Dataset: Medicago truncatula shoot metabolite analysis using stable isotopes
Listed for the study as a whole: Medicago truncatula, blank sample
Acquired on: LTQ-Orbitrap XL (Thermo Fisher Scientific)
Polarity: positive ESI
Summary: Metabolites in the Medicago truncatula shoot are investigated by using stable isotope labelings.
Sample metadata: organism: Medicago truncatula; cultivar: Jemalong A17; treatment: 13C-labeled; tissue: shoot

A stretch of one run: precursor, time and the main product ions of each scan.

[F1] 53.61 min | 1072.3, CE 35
401.3 / 167
483.2 / 158
497.5 / 308
504.6 / 196
535.3 / 166
560.8 / 278
653.8 / 164
663.4 / 245
711.6 / 210
779.6 / 603
795.7 / 457
796.8 / 525
799.6 / 251
815.7 / 179
817.7 / 673
884.6 / 188
887.2 / 235
907.5 / 297
928.2 / 178
955.8 / 221
969.2 / 199
1002.6 / 173
1014.0 / 549
1015.7 / 205
1038.1 / 287
1038.9 / 190
1056.0 / 1000
1057.0 / 230

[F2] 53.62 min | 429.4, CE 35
137.1 / 47
149.1 / 78
163.1 / 215
164.3 / 145
165.1 / 1000
166.1 / 91
175.3 / 81
177.2 / 72
187.2 / 37
189.2 / 44
191.1 / 66
201.2 / 62
203.2 / 37
205.1 / 250
215.2 / 48
219.2 / 96
233.2 / 30
289.2 / 29
303.3 / 30
317.3 / 47
341.0 / 39
345.5 / 31
383.4 / 35
401.4 / 145
402.5 / 32
410.5 / 28
411.4 / 162
412.4 / 47

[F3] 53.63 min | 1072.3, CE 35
325.0 / 346
327.2 / 235
355.3 / 369
420.2 / 244
477.5 / 327
496.5 / 529
540.4 / 270
619.6 / 256
700.5 / 278
701.5 / 203
767.8 / 236
772.9 / 207
791.7 / 207
793.5 / 342
816.6 / 386
871.6 / 235
883.6 / 331
942.7 / 285
982.0 / 191
993.5 / 197
999.7 / 296
1012.0 / 431
1013.9 / 558
1025.8 / 643
1035.7 / 1000
1036.7 / 645
1053.8 / 709
1072.0 / 315

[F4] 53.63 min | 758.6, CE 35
281.1 / 517
461.4 / 122
502.9 / 237
537.9 / 130
557.8 / 146
573.4 / 177
600.5 / 158
601.4 / 189
615.4 / 147
627.7 / 184
628.6 / 369
645.4 / 178
646.7 / 163
657.6 / 250
665.5 / 139
669.8 / 182
670.8 / 118
683.8 / 188
684.9 / 126
695.5 / 179
697.7 / 367
698.8 / 391
699.7 / 436
700.4 / 209
712.3 / 119
739.6 / 1000
740.6 / 517
741.3 / 276

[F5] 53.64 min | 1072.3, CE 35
354.9 / 285
429.2 / 244
591.6 / 270
603.5 / 284
647.4 / 214
661.6 / 311
691.9 / 225
763.6 / 341
775.3 / 272
776.4 / 207
779.8 / 330
782.8 / 230
792.7 / 599
795.5 / 631
817.7 / 1000
855.4 / 203
871.0 / 368
908.3 / 331
979.9 / 231
987.7 / 507
1006.6 / 334
1012.6 / 404
1026.9 / 498
1036.6 / 289
1037.8 / 574
1054.0 / 918
1054.8 / 721
1055.6 / 758

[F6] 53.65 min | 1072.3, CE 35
325.0 / 332
357.2 / 258
414.4 / 296
603.6 / 394
627.3 / 219
659.6 / 244
675.7 / 483
689.8 / 215
709.4 / 382
763.6 / 223
779.9 / 681
780.7 / 314
794.6 / 261
795.8 / 1000
796.5 / 395
817.6 / 455
819.0 / 307
829.4 / 252
895.1 / 406
929.9 / 218
958.4 / 252
969.0 / 215
971.8 / 214
988.7 / 286
1028.2 / 589
1030.4 / 277
1037.8 / 420
1043.7 / 580

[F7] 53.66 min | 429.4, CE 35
137.0 / 44
149.1 / 59
163.1 / 201
164.1 / 89
165.1 / 1000
166.1 / 82
175.3 / 91
177.2 / 57
179.3 / 35
187.1 / 28
189.1 / 46
191.2 / 75
201.3 / 64
203.3 / 27
205.1 / 234
219.3 / 74
233.3 / 35
247.2 / 31
289.4 / 31
341.0 / 34
345.3 / 29
359.3 / 27
373.4 / 27
383.3 / 32
401.4 / 105
402.5 / 46
411.4 / 156
412.4 / 38

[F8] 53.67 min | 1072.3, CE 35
445.9 / 296
497.4 / 152
503.6 / 192
589.6 / 287
648.8 / 172
656.8 / 177
671.7 / 163
680.5 / 149
710.4 / 139
750.7 / 250
779.7 / 233
794.7 / 243
795.7 / 1000
799.8 / 200
826.8 / 415
939.8 / 161
987.2 / 173
998.6 / 190
1011.0 / 185
1012.9 / 461
1026.7 / 161
1030.7 / 145
1037.0 / 193
1037.8 / 195
1041.1 / 201
1043.3 / 203
1054.9 / 317
1055.7 / 166

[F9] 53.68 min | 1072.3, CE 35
449.5 / 257
561.4 / 266
631.7 / 339
677.6 / 427
696.4 / 377
707.6 / 439
727.4 / 371
755.7 / 359
779.7 / 814
789.7 / 408
795.3 / 1000
796.0 / 342
796.7 / 739
817.7 / 445
818.5 / 655
833.9 / 284
859.4 / 287
871.6 / 272
881.6 / 299
910.5 / 349
915.8 / 594
988.4 / 276
999.8 / 327
1015.6 / 741
1029.5 / 259
1041.9 / 257
1056.0 / 597
1057.3 / 292

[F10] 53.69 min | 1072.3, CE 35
374.4 / 284
420.4 / 356
433.4 / 353
496.4 / 310
497.3 / 406
519.6 / 414
573.3 / 257
713.5 / 310
771.7 / 326
790.7 / 583
815.7 / 622
830.2 / 282
835.6 / 236
872.0 / 257
902.5 / 426
915.6 / 244
917.4 / 393
927.9 / 356
929.7 / 234
955.1 / 265
979.3 / 308
1009.0 / 285
1010.5 / 243
1011.6 / 504
1013.4 / 574
1035.6 / 323
1053.8 / 263
1054.7 / 1000

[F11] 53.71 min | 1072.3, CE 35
355.3 / 316
357.4 / 247
496.7 / 497
576.0 / 282
691.5 / 374
717.8 / 363
746.8 / 260
763.8 / 440
785.8 / 294
792.4 / 276
799.7 / 264
843.5 / 388
851.5 / 395
881.7 / 244
895.8 / 250
911.4 / 242
955.5 / 239
957.4 / 411
972.1 / 255
983.9 / 366
998.0 / 249
1011.9 / 521
1013.9 / 283
1027.5 / 233
1035.9 / 339
1036.8 / 456
1053.4 / 1000
1054.1 / 490

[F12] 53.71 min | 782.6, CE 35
249.1 / 133
350.0 / 131
500.4 / 479
529.2 / 129
540.6 / 147
565.3 / 276
583.2 / 141
585.9 / 170
587.7 / 130
594.1 / 141
599.6 / 193
602.3 / 172
603.6 / 538
619.2 / 136
621.0 / 138
649.2 / 193
652.5 / 359
676.5 / 260
677.5 / 138
682.5 / 146
707.9 / 291
719.0 / 143
721.9 / 178
722.8 / 321
723.5 / 1000
737.5 / 371
764.7 / 425
765.7 / 483

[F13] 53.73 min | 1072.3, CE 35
431.5 / 289
471.5 / 608
522.5 / 285
535.2 / 358
648.3 / 404
687.1 / 396
720.8 / 304
728.8 / 301
756.6 / 486
770.5 / 410
779.5 / 511
794.8 / 787
795.8 / 1000
808.8 / 451
815.6 / 404
861.7 / 286
887.5 / 759
891.5 / 470
913.5 / 342
925.7 / 488
943.4 / 340
984.6 / 308
987.3 / 473
998.6 / 277
1014.0 / 578
1040.6 / 376
1054.7 / 791
1056.0 / 373

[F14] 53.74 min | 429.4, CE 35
137.2 / 52
149.2 / 51
163.2 / 177
165.0 / 1000
166.1 / 97
175.2 / 71
177.2 / 54
179.2 / 23
187.2 / 24
189.2 / 31
191.2 / 75
201.2 / 44
203.3 / 25
205.1 / 244
215.2 / 24
219.2 / 79
233.2 / 36
261.2 / 33
275.2 / 23
289.3 / 24
317.3 / 42
341.2 / 23
387.4 / 28
401.4 / 119
402.4 / 34
410.7 / 50
411.4 / 136
412.5 / 34

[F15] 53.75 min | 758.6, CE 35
281.2 / 909
319.0 / 221
429.1 / 363
475.5 / 259
479.3 / 329
502.5 / 330
537.8 / 249
571.4 / 364
599.4 / 340
600.3 / 286
627.6 / 328
645.5 / 355
658.0 / 329
670.6 / 236
673.6 / 515
677.6 / 294
695.7 / 870
697.3 / 710
698.3 / 515
699.5 / 680
700.6 / 441
711.8 / 318
723.2 / 521
729.4 / 265
739.2 / 596
739.8 / 1000
740.7 / 951
742.1 / 792

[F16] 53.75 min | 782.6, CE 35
377.3 / 152
421.7 / 89
500.8 / 90
502.2 / 139
509.1 / 93
518.6 / 110
525.3 / 248
528.5 / 116
585.4 / 147
599.5 / 299
603.5 / 414
608.5 / 135
643.5 / 245
652.4 / 92
665.9 / 111
670.7 / 183
678.7 / 136
695.0 / 160
697.4 / 255
701.6 / 165
719.4 / 101
722.7 / 1000
723.6 / 756
736.5 / 99
752.5 / 85
763.7 / 117
764.6 / 298
765.7 / 475

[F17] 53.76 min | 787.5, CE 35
509.4 / 875
510.5 / 24
519.4 / 1000

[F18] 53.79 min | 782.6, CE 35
360.5 / 101
443.6 / 96
472.4 / 97
502.6 / 111
504.1 / 321
526.2 / 105
558.4 / 111
598.7 / 140
603.3 / 754
612.6 / 125
622.7 / 119
626.7 / 120
647.1 / 98
670.8 / 119
690.7 / 127
694.2 / 264
697.2 / 237
719.0 / 133
721.3 / 152
722.5 / 456
723.4 / 1000
724.6 / 269
735.7 / 115
736.7 / 125
737.6 / 120
746.8 / 140
764.5 / 444
765.6 / 251

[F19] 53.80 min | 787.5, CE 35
509.4 / 846
519.4 / 1000
769.7 / 22

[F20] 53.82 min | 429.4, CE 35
137.1 / 54
149.1 / 65
163.1 / 202
164.1 / 96
165.1 / 1000
166.1 / 85
175.2 / 63
177.1 / 67
187.2 / 33
189.3 / 55
191.2 / 62
201.2 / 44
205.1 / 256
215.2 / 36
219.2 / 86
233.2 / 35
289.2 / 29
303.3 / 31
317.3 / 29
331.3 / 31
341.0 / 30
359.2 / 35
373.4 / 28
401.3 / 124
402.4 / 36
410.6 / 56
411.5 / 160
412.3 / 53

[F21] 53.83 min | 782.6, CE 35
248.3 / 99
385.2 / 61
458.1 / 70
479.3 / 78
500.4 / 149
502.2 / 78
514.3 / 67
520.2 / 79
536.4 / 79
550.3 / 69
568.7 / 85
585.9 / 95
592.4 / 88
599.6 / 251
603.6 / 561
616.3 / 79
662.7 / 64
684.6 / 117
705.7 / 61
718.3 / 66
722.5 / 411
723.3 / 1000
725.3 / 83
736.6 / 130
746.5 / 65
747.3 / 121
764.6 / 561
765.6 / 166

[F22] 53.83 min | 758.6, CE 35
281.2 / 208
333.3 / 130
359.1 / 113
429.0 / 138
478.5 / 193
487.8 / 143
488.6 / 102
500.4 / 87
502.8 / 388
519.7 / 119
590.2 / 89
600.0 / 136
600.9 / 277
644.0 / 123
646.5 / 131
657.7 / 171
669.4 / 122
670.6 / 206
673.6 / 213
697.7 / 459
698.8 / 177
699.8 / 259
713.8 / 128
714.8 / 124
721.6 / 91
736.1 / 105
739.8 / 1000
740.9 / 215

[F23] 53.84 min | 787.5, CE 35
509.5 / 758
519.4 / 1000
768.9 / 22

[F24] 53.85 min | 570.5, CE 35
280.4 / 40
516.5 / 23
534.4 / 102
552.5 / 1000

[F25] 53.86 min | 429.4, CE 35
137.1 / 50
149.2 / 61
163.1 / 178
164.1 / 105
165.1 / 1000
166.2 / 65
175.1 / 84
177.2 / 61
187.2 / 28
189.2 / 29
191.2 / 59
201.2 / 35
203.0 / 31
205.2 / 260
215.2 / 34
219.1 / 85
233.3 / 32
275.3 / 33
289.1 / 41
317.4 / 39
341.1 / 30
373.4 / 31
387.4 / 40
401.3 / 135
402.4 / 29
410.7 / 38
411.5 / 125
412.4 / 64

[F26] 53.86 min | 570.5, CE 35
280.3 / 26
534.4 / 109
552.5 / 1000

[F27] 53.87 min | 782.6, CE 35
377.5 / 114
402.6 / 175
500.6 / 109
502.8 / 146
520.4 / 112
524.1 / 111
525.5 / 129
585.6 / 191
597.3 / 129
599.7 / 151
603.5 / 792
621.0 / 112
625.5 / 102
627.0 / 104
654.9 / 129
673.4 / 99
684.6 / 119
697.8 / 126
700.7 / 152
705.7 / 167
722.6 / 296
723.5 / 1000
736.3 / 218
753.5 / 97
763.8 / 153
764.9 / 333
765.7 / 153
767.3 / 114

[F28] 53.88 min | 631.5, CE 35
232.3 / 81
233.3 / 82
234.3 / 109
238.4 / 54
299.4 / 59
317.3 / 60
343.5 / 51
371.4 / 64
372.5 / 49
385.5 / 65
386.4 / 66
387.4 / 55
401.4 / 73
408.6 / 64
464.5 / 58
465.6 / 86
517.6 / 77
534.5 / 493
535.5 / 638
536.5 / 255
537.5 / 103
548.6 / 80
572.8 / 53
573.6 / 109
575.6 / 63
597.7 / 164
614.6 / 221
615.6 / 1000

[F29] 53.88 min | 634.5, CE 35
218.4 / 45
232.2 / 57
233.3 / 120
234.3 / 84
235.3 / 46
249.2 / 44
302.3 / 74
344.8 / 46
372.3 / 80
385.5 / 52
396.5 / 70
398.5 / 45
410.5 / 44
414.5 / 75
517.6 / 52
518.6 / 52
534.6 / 106
535.6 / 595
536.6 / 465
537.6 / 236
538.7 / 65
548.3 / 89
549.5 / 95
574.7 / 91
597.5 / 52
598.6 / 102
615.6 / 378
616.6 / 1000

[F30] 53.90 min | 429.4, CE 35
137.2 / 47
149.1 / 56
163.1 / 200
164.1 / 101
165.1 / 1000
166.2 / 85
175.2 / 74
177.1 / 59
187.1 / 26
189.2 / 35
191.1 / 71
201.3 / 37
205.2 / 277
215.2 / 31
219.2 / 87
233.3 / 41
261.1 / 28
289.3 / 28
303.4 / 27
317.3 / 35
341.1 / 28
373.3 / 28
387.4 / 33
401.4 / 118
402.4 / 29
410.6 / 39
411.4 / 150
412.4 / 47

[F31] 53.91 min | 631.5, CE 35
222.3 / 61
232.3 / 76
233.3 / 86
234.3 / 59
235.4 / 49
246.3 / 49
302.5 / 73
372.4 / 79
378.6 / 54
385.5 / 52
463.6 / 56
466.7 / 59
519.5 / 54
520.4 / 50
533.6 / 139
534.6 / 415
535.5 / 655
536.5 / 345
537.6 / 106
547.6 / 73
548.5 / 81
549.5 / 62
572.9 / 93
573.8 / 86
575.3 / 68
597.6 / 205
614.5 / 199
615.6 / 1000

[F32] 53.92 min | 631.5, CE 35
231.3 / 63
232.3 / 96
233.2 / 103
234.2 / 62
235.2 / 52
236.3 / 59
237.4 / 72
297.4 / 52
319.4 / 79
378.6 / 54
386.4 / 51
399.3 / 61
411.5 / 61
412.6 / 67
413.5 / 84
442.5 / 50
516.8 / 58
518.7 / 58
532.8 / 83
533.6 / 337
534.6 / 685
535.5 / 470
536.6 / 89
548.5 / 85
572.6 / 60
596.6 / 118
613.7 / 186
614.6 / 1000

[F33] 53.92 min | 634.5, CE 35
232.5 / 89
233.3 / 141
234.3 / 59
235.3 / 60
289.4 / 65
316.6 / 64
371.7 / 62
373.4 / 76
382.5 / 67
385.5 / 89
400.5 / 59
413.4 / 67
414.5 / 68
518.6 / 97
534.7 / 123
535.5 / 695
536.5 / 606
537.5 / 305
538.6 / 75
548.4 / 90
549.4 / 125
573.7 / 70
574.6 / 107
597.8 / 62
598.7 / 180
615.6 / 341
616.6 / 1000
617.4 / 96

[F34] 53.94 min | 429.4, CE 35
137.2 / 55
149.1 / 59
163.2 / 232
165.1 / 1000
173.2 / 23
175.2 / 88
177.1 / 57
179.2 / 24
187.2 / 30
189.1 / 42
191.1 / 92
201.2 / 53
203.1 / 25
205.3 / 229
215.2 / 33
219.3 / 97
229.2 / 23
233.3 / 33
247.2 / 24
261.3 / 30
275.3 / 26
303.3 / 45
317.5 / 25
341.3 / 49
345.5 / 22
373.5 / 27
401.4 / 164
411.4 / 180

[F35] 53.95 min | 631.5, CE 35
232.3 / 82
233.3 / 105
235.3 / 64
371.5 / 46
384.6 / 51
385.4 / 50
386.4 / 59
396.4 / 49
400.4 / 49
415.4 / 48
442.5 / 47
465.5 / 52
485.4 / 59
517.5 / 59
533.8 / 83
534.5 / 461
535.6 / 814
536.6 / 341
537.6 / 56
548.6 / 64
549.6 / 50
555.5 / 53
572.6 / 51
573.6 / 171
575.6 / 96
597.6 / 121
614.5 / 186
615.6 / 1000

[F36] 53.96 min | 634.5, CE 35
222.3 / 76
233.3 / 120
234.3 / 116
246.3 / 77
299.3 / 60
302.8 / 61
372.4 / 63
374.5 / 66
385.4 / 61
386.4 / 71
397.5 / 71
399.3 / 61
413.4 / 64
414.5 / 60
517.5 / 58
520.5 / 84
534.7 / 129
535.5 / 767
536.5 / 826
537.7 / 296
538.5 / 60
549.6 / 166
573.5 / 62
574.6 / 83
598.7 / 141
615.8 / 321
616.7 / 1000
617.4 / 68

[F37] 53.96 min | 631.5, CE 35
220.4 / 70
232.3 / 113
233.3 / 165
235.3 / 72
246.2 / 68
249.4 / 89
251.3 / 80
298.4 / 68
304.4 / 67
371.5 / 73
383.5 / 70
384.5 / 74
386.5 / 85
399.5 / 79
407.8 / 68
464.4 / 68
519.3 / 80
533.5 / 729
534.5 / 1000
535.5 / 705
536.6 / 151
547.1 / 160
548.0 / 73
573.3 / 87
586.6 / 92
596.3 / 257
613.8 / 423
614.6 / 888

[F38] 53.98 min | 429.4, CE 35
137.2 / 48
149.1 / 52
163.1 / 183
165.1 / 1000
175.3 / 80
177.2 / 65
179.1 / 27
189.1 / 40
191.2 / 84
201.3 / 64
203.3 / 24
205.2 / 230
215.3 / 31
219.3 / 109
233.2 / 43
247.2 / 32
261.4 / 28
275.4 / 33
289.3 / 34
303.4 / 39
317.4 / 42
331.3 / 28
341.1 / 32
345.5 / 24
359.3 / 41
373.5 / 28
401.5 / 154
411.4 / 166

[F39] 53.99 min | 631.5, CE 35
206.4 / 66
232.3 / 100
233.2 / 99
234.3 / 75
298.3 / 63
316.4 / 53
371.4 / 69
373.4 / 49
385.5 / 58
396.3 / 60
398.5 / 77
461.4 / 53
465.5 / 64
475.4 / 56
517.5 / 49
533.8 / 166
534.5 / 470
535.5 / 510
536.5 / 326
537.6 / 69
545.4 / 49
547.4 / 94
548.4 / 91
571.6 / 59
573.6 / 141
597.6 / 162
614.5 / 314
615.6 / 1000

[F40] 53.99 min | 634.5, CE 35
214.3 / 49
233.2 / 97
234.4 / 75
249.2 / 47
289.4 / 50
316.5 / 56
318.3 / 56
372.5 / 53
380.4 / 47
385.4 / 48
386.6 / 49
399.5 / 49
400.3 / 50
414.6 / 48
466.5 / 59
520.6 / 61
521.6 / 53
534.8 / 92
535.6 / 538
536.6 / 679
537.5 / 214
548.7 / 50
549.6 / 63
573.6 / 75
574.6 / 81
598.6 / 128
615.5 / 197
616.7 / 1000

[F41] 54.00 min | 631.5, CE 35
210.3 / 59
232.3 / 63
233.3 / 81
234.5 / 70
283.3 / 66
297.4 / 71
323.3 / 63
341.2 / 69
370.4 / 61
385.5 / 69
398.6 / 75
413.4 / 60
464.4 / 65
469.4 / 58
533.5 / 387
534.5 / 752
535.5 / 598
536.7 / 150
537.8 / 103
547.4 / 75
548.6 / 76
572.6 / 72
573.7 / 75
585.6 / 60
586.6 / 89
596.7 / 153
613.7 / 226
614.6 / 1000

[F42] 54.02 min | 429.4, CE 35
137.1 / 45
149.2 / 77
163.1 / 178
165.1 / 1000
175.1 / 68
177.2 / 43
179.1 / 27
187.3 / 26
189.2 / 43
191.2 / 69
201.2 / 58
203.2 / 31
205.2 / 220
215.2 / 35
219.2 / 86
229.2 / 27
233.2 / 39
261.3 / 33
275.2 / 28
289.4 / 40
303.2 / 60
317.3 / 58
331.3 / 33
341.2 / 45
359.2 / 33
373.4 / 40
401.4 / 173
411.4 / 187

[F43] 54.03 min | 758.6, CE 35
281.3 / 270
347.3 / 130
411.4 / 128
447.5 / 131
477.5 / 142
487.6 / 158
502.7 / 197
529.6 / 132
547.5 / 239
600.6 / 182
601.5 / 172
629.0 / 149
643.4 / 165
659.5 / 177
669.6 / 163
670.8 / 139
673.3 / 168
695.8 / 201
697.5 / 303
699.0 / 136
699.8 / 383
700.7 / 210
713.6 / 146
724.5 / 149
736.3 / 142
739.5 / 1000
740.4 / 753
742.0 / 138

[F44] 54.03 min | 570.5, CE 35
280.4 / 26
281.3 / 24
517.2 / 20
534.7 / 25
535.5 / 137
552.9 / 198
553.5 / 1000

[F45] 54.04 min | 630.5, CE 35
232.3 / 77
233.2 / 78
234.2 / 86
251.3 / 69
297.2 / 63
369.9 / 50
384.5 / 56
385.3 / 50
398.5 / 49
399.4 / 60
412.6 / 60
442.4 / 47
455.5 / 52
518.7 / 76
519.6 / 49
528.6 / 73
533.5 / 406
534.6 / 548
535.5 / 440
536.5 / 95
546.6 / 56
547.6 / 106
548.5 / 67
572.7 / 82
578.7 / 59
586.4 / 77
596.6 / 244
614.6 / 1000

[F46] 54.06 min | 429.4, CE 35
137.1 / 30
149.1 / 65
163.2 / 202
165.1 / 1000
175.1 / 90
177.2 / 50
179.2 / 27
187.2 / 21
189.2 / 52
191.2 / 60
201.1 / 55
203.3 / 36
205.2 / 192
215.3 / 35
219.1 / 90
233.3 / 43
261.3 / 23
275.3 / 28
289.3 / 32
303.2 / 39
317.3 / 72
331.4 / 33
341.2 / 58
345.4 / 43
359.3 / 40
373.4 / 33
401.4 / 161
411.3 / 188

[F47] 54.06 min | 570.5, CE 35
534.9 / 25
535.5 / 102
553.5 / 1000

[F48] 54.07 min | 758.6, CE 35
281.1 / 420
287.1 / 122
335.4 / 181
350.6 / 126
429.1 / 257
449.7 / 146
501.7 / 287
530.4 / 134
571.4 / 163
575.7 / 123
589.6 / 162
600.4 / 340
601.4 / 147
627.6 / 249
657.2 / 192
669.7 / 312
671.8 / 205
684.3 / 121
697.6 / 458
698.7 / 195
699.7 / 536
700.7 / 189
711.4 / 175
722.6 / 147
739.6 / 745
740.6 / 1000
741.7 / 174
744.4 / 140

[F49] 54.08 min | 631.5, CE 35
232.2 / 66
233.2 / 70
234.2 / 57
235.2 / 55
302.2 / 49
317.3 / 48
352.3 / 47
356.7 / 43
377.5 / 50
381.2 / 44
386.4 / 45
395.4 / 55
398.0 / 47
503.5 / 46
533.7 / 107
534.5 / 287
535.5 / 562
536.5 / 284
537.5 / 43
543.2 / 48
559.5 / 68
573.0 / 69
573.7 / 106
575.5 / 48
597.1 / 65
597.8 / 90
614.8 / 167
615.6 / 1000

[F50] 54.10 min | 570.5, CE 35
535.6 / 98
553.5 / 1000

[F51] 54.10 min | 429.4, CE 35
137.2 / 41
149.1 / 48
163.1 / 216
165.1 / 1000
173.2 / 24
175.2 / 82
177.2 / 69
179.2 / 32
187.1 / 43
189.2 / 42
191.2 / 71
201.2 / 47
203.2 / 39
205.2 / 229
215.3 / 35
219.1 / 92
233.4 / 34
275.3 / 27
289.3 / 38
301.3 / 21
303.3 / 59
317.4 / 54
341.2 / 84
359.5 / 27
373.4 / 21
383.2 / 29
401.4 / 172
411.4 / 196
